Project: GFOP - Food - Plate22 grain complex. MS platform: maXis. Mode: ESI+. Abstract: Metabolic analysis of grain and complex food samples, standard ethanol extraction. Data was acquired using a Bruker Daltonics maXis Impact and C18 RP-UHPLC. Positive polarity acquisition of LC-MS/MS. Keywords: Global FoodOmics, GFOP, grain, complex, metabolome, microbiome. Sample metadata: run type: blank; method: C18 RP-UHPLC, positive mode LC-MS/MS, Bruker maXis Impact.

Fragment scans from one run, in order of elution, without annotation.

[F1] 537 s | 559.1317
[149.044,90] / [223.065,593] / [224.064,527] / [225.047,532] / [226.042,145] / [227.041,355] / [268.999,186] / [283.047,122] / [285.010,275] / [286.003,263] / [287.009,468] / [288.010,109] / [299.064,442] / [300.060,328] / [301.061,680] / [302.059,116] / [355.072,318] / [356.069,373] / [357.067,1148] / [358.066,237] / [359.064,120] / [361.029,171] / [373.096,132] / [374.096,86] / [559.132,9999]

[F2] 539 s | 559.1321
[207.036,316] / [209.032,309] / [223.062,588] / [224.063,823] / [225.047,738] / [227.041,585] / [269.001,438] / [286.013,306] / [299.064,598] / [300.059,381] / [301.061,989] / [355.071,524] / [356.070,313] / [357.070,1139] / [559.132,9999]

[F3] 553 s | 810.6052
[86.097,506] / [146.981,3479] / [164.994,352] / [184.073,9999] / [185.080,717] / [605.550,506] / [606.558,419] / [625.517,327] / [627.533,950] / [628.538,746] / [673.607,315] / [749.513,555] / [751.525,1683] / [752.526,925] / [808.579,394] / [810.599,3632]

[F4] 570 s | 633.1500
[167.054,207] / [223.062,879] / [224.068,394] / [225.055,325] / [226.047,229] / [227.038,549] / [285.007,583] / [286.010,234] / [287.001,549] / [288.009,187] / [297.080,229] / [298.087,187] / [299.066,726] / [300.064,455] / [301.050,364] / [302.059,281] / [355.067,815] / [356.070,970] / [357.066,1337] / [358.068,389] / [359.069,258] / [360.030,315] / [361.030,423] / [373.099,504] / [633.150,9999]

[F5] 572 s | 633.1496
[91.059,124] / [149.045,207] / [167.055,144] / [207.031,127] / [223.063,944] / [224.064,353] / [225.051,500] / [226.041,207] / [227.042,148] / [267.000,207] / [268.000,115] / [268.994,120] / [285.013,472] / [286.010,311] / [287.007,480] / [288.003,130] / [297.087,160] / [299.061,804] / [300.063,560] / [301.057,621] / [302.060,223] / [355.069,981] / [356.070,746] / [357.068,2068] / [358.068,565] / [359.023,180] / [360.028,282] / [361.025,410] / [362.030,134] / [371.093,168] / [372.098,170] / [373.095,504] / [374.098,127] / [375.074,140] / [431.086,202] / [633.149,9999]

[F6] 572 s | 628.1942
[73.047,490] / [91.058,413] / [149.045,482] / [167.056,740] / [207.031,253] / [223.064,4685] / [224.064,1074] / [225.044,2590] / [226.045,456] / [227.045,227] / [266.998,886] / [281.050,1272] / [282.052,304] / [285.009,3791] / [286.011,727] / [287.004,372] / [297.082,850] / [298.080,249] / [299.061,5507] / [300.062,1548] / [301.061,1191] / [303.018,277] / [341.015,505] / [355.069,9999] / [356.071,3654] / [357.068,1802] / [358.064,446] / [359.028,2171] / [360.028,778] / [361.027,524] / [371.101,2206] / [372.100,626] / [373.083,528] / [429.089,981] / [430.090,536] / [445.116,298]

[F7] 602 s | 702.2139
[73.049,430] / [91.056,256] / [149.045,771] / [167.056,850] / [223.063,4399] / [224.064,929] / [225.043,1682] / [239.095,277] / [267.001,586] / [281.050,1277] / [285.009,2944] / [286.010,527] / [287.004,255] / [297.083,958] / [298.082,284] / [299.061,4631] / [300.062,1174] / [301.061,661] / [341.017,1047] / [342.020,298] / [355.070,9999] / [356.071,3359] / [357.069,1514] / [358.070,280] / [359.029,4555] / [360.028,1546] / [361.026,903] / [371.101,2527] / [372.103,925] / [373.091,762] / [429.089,2143] / [430.092,828] / [431.087,568] / [445.119,520] / [446.122,320] / [603.542,320]

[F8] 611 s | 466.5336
[242.279,410] / [466.534,9999]

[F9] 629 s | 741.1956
[73.047,466] / [147.066,920] / [149.044,3374] / [150.047,396] / [167.056,2937] / [168.056,458] / [221.083,701] / [225.043,1990] / [226.042,425] / [239.094,3005] / [240.096,682] / [281.051,2549] / [282.053,761] / [285.011,1124] / [299.061,9999] / [300.063,2634] / [301.060,1349] / [326.963,381] / [341.018,1261] / [343.005,343] / [344.977,1636] / [345.977,547] / [355.068,2146] / [356.070,738] / [357.070,474] / [359.028,5644] / [360.030,1949] / [361.024,880] / [362.028,502] / [415.035,2463] / [416.036,1083] / [417.038,746] / [429.089,1266] / [430.091,445] / [503.107,819] / [504.104,366]

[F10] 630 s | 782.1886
[146.980,149] / [167.055,290] / [184.073,2168] / [223.062,577] / [224.064,345] / [225.057,432] / [226.045,199] / [227.042,234] / [285.014,230] / [286.013,195] / [287.008,268] / [299.062,927] / [300.062,464] / [301.059,548] / [302.062,231] / [343.018,174] / [355.070,1108] / [356.068,816] / [357.068,1607] / [358.068,706] / [359.029,413] / [359.066,252] / [360.029,340] / [361.023,372] / [362.029,263] / [371.102,220] / [372.098,284] / [373.098,597] / [374.097,422] / [429.093,138] / [430.092,257] / [431.082,303] / [432.086,259] / [447.121,156] / [449.119,162] / [782.187,9999]

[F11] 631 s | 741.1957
[73.048,328] / [91.058,525] / [147.066,1111] / [149.046,2988] / [167.056,3957] / [168.058,586] / [184.074,408] / [221.083,1030] / [225.044,2069] / [239.095,2837] / [240.097,599] / [241.090,456] / [281.050,2129] / [282.051,536] / [285.009,766] / [286.011,354] / [299.061,9999] / [300.062,2390] / [301.060,1417] / [341.019,992] / [342.022,379] / [344.978,1407] / [345.978,339] / [355.070,1974] / [356.071,767] / [357.067,469] / [359.029,5395] / [360.030,1681] / [361.026,1412] / [415.037,2827] / [416.038,1400] / [417.035,418] / [429.091,961] / [430.091,479] / [503.109,742] / [504.107,348]

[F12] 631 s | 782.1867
[146.977,384] / [149.045,252] / [184.073,7158] / [223.064,495] / [224.064,296] / [225.062,413] / [227.039,344] / [285.009,369] / [286.008,299] / [286.998,255] / [299.059,927] / [300.066,325] / [301.060,615] / [302.056,328] / [342.020,268] / [355.072,1182] / [356.072,1396] / [357.069,2221] / [358.066,1021] / [359.033,482] / [359.065,328] / [360.029,816] / [361.029,860] / [372.110,605] / [373.094,586] / [374.095,312] / [375.070,328] / [416.030,239] / [431.094,451] / [432.082,413] / [780.567,246] / [782.188,9999]

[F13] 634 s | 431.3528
[137.059,1554] / [147.078,633] / [149.100,551] / [151.077,3239] / [152.082,532] / [161.096,620] / [165.056,2174] / [165.092,2636] / [166.095,865] / [167.070,9999] / [168.074,1572] / [175.077,833] / [177.087,840] / [179.071,1542] / [179.105,564] / [181.084,614] / [189.093,777] / [191.106,608] / [193.086,1448] / [207.101,1692] / [217.122,539] / [221.119,777] / [235.134,620] / [413.345,482] / [429.315,570] / [431.351,1716]

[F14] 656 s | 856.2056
[167.056,333] / [223.064,1184] / [224.065,484] / [225.041,477] / [225.061,661] / [227.039,305] / [283.047,307] / [285.010,791] / [286.009,486] / [287.009,517] / [297.082,464] / [299.061,1431] / [300.061,1089] / [301.061,1037] / [343.017,355] / [355.070,3319] / [356.071,2748] / [357.068,3587] / [358.068,1288] / [359.029,1562] / [359.062,590] / [360.029,758] / [361.027,1200] / [362.028,454] / [371.105,860] / [372.104,1005] / [373.098,1397] / [374.097,696] / [375.080,301] / [429.087,635] / [430.090,748] / [431.087,839] / [432.089,405] / [447.117,567] / [448.119,420] / [856.207,9999]

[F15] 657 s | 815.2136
[147.066,963] / [149.045,2915] / [167.054,1874] / [168.058,1033] / [184.072,782] / [221.082,2091] / [225.042,2231] / [227.040,708] / [239.094,7035] / [240.093,1091] / [241.090,613] / [266.996,819] / [281.052,1770] / [285.010,3103] / [286.010,646] / [299.061,7450] / [300.062,1083] / [301.063,1186] / [341.020,654] / [344.974,1054] / [345.979,605] / [355.070,9999] / [356.071,3982] / [357.069,2240] / [359.028,3425] / [360.030,1466] / [400.987,868] / [415.037,2408] / [416.040,1206] / [417.034,724] / [418.995,951] / [429.090,828] / [430.091,856] / [811.305,782] / [811.811,556] / [812.310,511]

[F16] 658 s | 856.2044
[149.044,498] / [223.064,1543] / [224.063,889] / [225.062,1052] / [227.038,345] / [285.010,867] / [286.016,704] / [287.007,779] / [297.084,508] / [299.064,1816] / [300.064,1176] / [301.063,1010] / [302.066,384] / [343.017,604] / [355.069,4171] / [356.070,3305] / [357.069,4712] / [358.068,1400] / [359.028,1319] / [359.066,714] / [360.031,835] / [361.025,1546] / [362.021,373] / [371.103,803] / [372.103,779] / [373.097,1198] / [374.096,665] / [417.030,334] / [429.093,583] / [430.089,1024] / [431.086,1081] / [432.087,814] / [447.117,519] / [448.121,501] / [599.514,451] / [856.205,9999]

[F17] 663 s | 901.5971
[87.045,358] / [200.122,295] / [475.290,406] / [533.326,333] / [591.380,396] / [599.500,266] / [602.522,396] / [649.421,504] / [707.460,371] / [898.751,612] / [899.608,336] / [901.594,9999]

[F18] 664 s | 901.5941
[87.045,478] / [200.122,319] / [203.126,378] / [475.289,820] / [534.345,352] / [575.501,304] / [591.384,390] / [599.510,423] / [601.510,416] / [617.511,315] / [649.409,534] / [707.457,419] / [879.089,356] / [897.757,616] / [898.746,612] / [899.133,442] / [901.597,9999]

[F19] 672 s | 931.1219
[87.044,264] / [261.172,284] / [337.167,444] / [339.162,246] / [417.246,240] / [475.292,371] / [533.338,223] / [591.374,385] / [599.501,643] / [601.517,893] / [602.511,264] / [707.458,290] / [765.487,371] / [823.532,385] / [928.142,301] / [928.653,293] / [931.119,9999]

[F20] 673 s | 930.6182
[87.046,426] / [157.121,307] / [337.167,598] / [339.168,360] / [341.171,232] / [417.243,369] / [475.280,345] / [591.382,327] / [599.501,458] / [600.510,360] / [601.519,595] / [649.407,453] / [707.448,366] / [708.456,229] / [765.486,408] / [908.111,256] / [928.655,304] / [930.621,9999]

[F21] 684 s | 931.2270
[149.047,215] / [223.062,691] / [224.065,248] / [225.044,253] / [285.007,375] / [286.009,272] / [287.007,336] / [299.062,772] / [300.063,490] / [301.063,537] / [337.171,274] / [355.069,1460] / [356.070,1471] / [357.068,1667] / [358.067,1322] / [359.030,578] / [359.064,460] / [360.026,461] / [361.027,620] / [362.026,274] / [371.101,684] / [372.101,967] / [373.098,831] / [374.094,380] / [375.094,505] / [429.087,341] / [430.089,438] / [431.088,605] / [432.090,431] / [446.117,291] / [447.117,531] / [448.124,213] / [599.508,201] / [601.520,524] / [929.225,9999] / [931.224,7812]

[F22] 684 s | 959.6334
[87.044,451] / [99.081,337] / [157.122,358] / [159.138,308] / [200.121,351] / [591.380,466] / [649.412,502] / [707.445,276] / [708.462,283] / [765.498,530] / [823.537,416] / [903.738,301] / [957.152,376] / [957.669,412] / [959.641,9999]

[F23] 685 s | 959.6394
[200.123,590] / [533.324,291] / [592.384,384] / [649.408,442] / [707.457,614] / [823.539,425] / [881.584,374] / [903.743,518] / [957.654,394] / [959.635,9999]

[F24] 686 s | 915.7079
[317.208,1576] / [318.205,219] / [337.166,262] / [599.504,357] / [600.503,230] / [601.522,273] / [602.521,213] / [635.463,1446] / [636.477,443] / [913.634,211] / [913.751,370] / [915.704,9999]

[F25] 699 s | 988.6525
[649.408,756] / [707.466,518] / [823.552,565] / [988.658,9999]

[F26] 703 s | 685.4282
[403.344,531] / [683.436,584] / [685.438,9999]

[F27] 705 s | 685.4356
[683.440,91] / [685.435,9999]

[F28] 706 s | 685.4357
[685.435,9999]

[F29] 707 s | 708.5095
[439.206,1896] / [440.212,435] / [495.266,6684] / [496.267,2536] / [497.273,719] / [551.327,9018] / [552.332,4978] / [553.337,1142] / [607.392,9223] / [608.393,4978] / [609.401,1076] / [663.452,9999] / [664.459,4240] / [665.451,931] / [705.495,513] / [708.518,463]

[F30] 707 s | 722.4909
[439.205,333] / [495.266,1835] / [496.267,566] / [551.330,2605] / [552.332,999] / [607.391,2553] / [608.395,1143] / [609.402,251] / [663.455,1970] / [664.458,1008] / [685.435,9999] / [686.439,3037] / [687.443,215]

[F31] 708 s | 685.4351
[609.400,84] / [685.435,9999]

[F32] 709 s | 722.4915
[495.267,1622] / [496.262,536] / [551.327,2012] / [552.336,1261] / [553.340,213] / [607.388,2502] / [608.393,977] / [609.395,284] / [663.454,1432] / [664.453,855] / [685.436,9999] / [686.438,2778] / [687.443,202]

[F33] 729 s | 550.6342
[550.629,9999]

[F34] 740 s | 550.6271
[550.628,9999]

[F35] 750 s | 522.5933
[381.316,283] / [520.572,331] / [522.596,9999]

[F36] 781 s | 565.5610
[281.292,1162] / [282.279,9262] / [283.283,1876] / [299.303,2536] / [300.305,491] / [309.325,1359] / [310.310,9999] / [311.313,2280] / [312.318,442] / [327.337,3525] / [328.335,655] / [563.369,655] / [565.569,928]
